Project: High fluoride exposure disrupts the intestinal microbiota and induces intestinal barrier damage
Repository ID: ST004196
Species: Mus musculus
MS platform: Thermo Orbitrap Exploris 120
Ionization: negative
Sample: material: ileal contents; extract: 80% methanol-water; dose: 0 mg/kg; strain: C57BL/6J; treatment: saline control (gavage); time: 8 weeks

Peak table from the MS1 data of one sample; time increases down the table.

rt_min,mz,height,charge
3.68,392.1374,5.7e5,1
3.69,378.1583,1.5e6,1
3.69,172.0976,1.3e6,1
3.69,203.0016,7.3e5,1
3.69,513.1547,1.8e6,1
3.69,240.1237,1.1e6,1
3.69,307.0851,4.7e5,-
3.70,320.1167,1.4e6,1
3.70,361.2223,1.7e6,1
3.70,214.1081,1.6e6,1
3.70,228.1238,8.6e5,1
3.70,207.0694,7.5e5,-
3.70,304.1032,5.9e5,-
3.71,349.1496,1.8e6,1
3.72,391.1615,9.6e5,1
3.72,306.1375,5.7e5,-
3.73,202.1081,1.8e6,1
3.73,229.1077,1.7e6,1
3.73,385.2221,4.5e5,1
3.74,459.2449,9.9e5,1
3.74,335.1163,8.3e5,1
3.74,344.1162,5.0e5,-
3.74,903.3550,4.8e5,1
3.75,262.1113,8.5e5,-
3.75,287.1858,8.1e5,1
3.75,579.1711,8.0e5,1
3.75,305.1348,7.3e5,-
3.75,243.1596,7.1e5,1
3.75,425.2170,6.6e5,1
3.75,301.0711,1.5e6,1
3.75,163.0397,1.1e6,1
3.75,278.1158,8.6e5,1
3.75,248.0052,7.1e5,-
3.75,389.1235,4.9e5,1
3.75,250.1080,4.7e5,-
3.76,256.1185,1.8e6,1
3.76,381.1116,8.4e5,-
3.76,264.0871,7.2e5,1
3.76,317.1143,6.4e5,1
3.76,287.1495,6.1e5,1
3.76,323.1606,1.2e6,1
3.76,513.1758,6.3e5,1
3.76,578.4166,4.9e5,-
3.76,377.1959,4.7e5,1
3.77,365.1959,1.9e6,1
3.77,498.2524,1.2e6,1
3.77,676.3361,1.2e6,1
3.77,305.1500,6.0e5,-
3.77,280.1031,5.8e5,-
3.78,409.0587,2.2e6,-
3.78,171.1023,1.1e6,-
3.78,285.1701,1.0e6,-
3.78,364.1603,6.9e5,-
3.78,403.1422,1.6e6,-
3.78,278.1061,6.9e5,-
3.78,464.0038,4.6e5,-
3.79,718.3834,1.2e6,1
3.79,802.4396,1.1e6,1
3.79,400.1060,9.9e5,1
3.79,299.1493,8.4e5,-
3.79,300.1444,8.2e5,-
3.79,322.1319,8.1e5,-
3.79,251.0589,6.9e5,-
3.79,329.1022,1.1e6,1
3.79,332.1164,7.3e5,-
3.79,240.1235,6.1e5,-
3.79,410.0619,5.8e5,-
3.79,830.3769,5.3e5,1
3.79,221.0849,5.3e5,-
3.80,447.0917,2.3e6,1
3.80,367.0480,1.3e6,-
3.80,948.3679,8.2e5,-
3.80,743.4133,7.5e5,1
3.80,388.1787,4.9e5,-
3.80,646.1959,4.6e5,-
3.80,929.4601,4.5e5,-
3.80,884.4020,1.8e6,1
3.80,568.2550,1.4e6,1
3.80,125.0682,1.0e6,-
3.80,243.1426,6.9e5,-
3.80,615.2077,4.9e5,-
3.81,206.0817,2.0e6,1
3.81,164.8357,8.8e5,-
3.81,363.1799,8.1e5,-
3.81,374.1266,6.7e5,-
3.81,351.2167,2.0e6,1
3.81,397.2225,1.2e6,-
3.81,390.1575,6.5e5,-
3.81,360.1111,5.8e5,-
3.82,162.8387,1.9e6,-
3.82,87.0086,1.8e6,-
3.82,674.3203,1.2e6,-
3.82,195.8105,2.1e6,-
3.82,276.0904,6.4e5,-
3.82,344.6535,4.6e5,-
3.83,197.8075,2.6e6,-
3.83,199.8045,1.7e6,-
3.83,485.2207,7.4e5,-
3.83,690.3157,6.4e5,-
3.83,273.1702,4.7e5,-
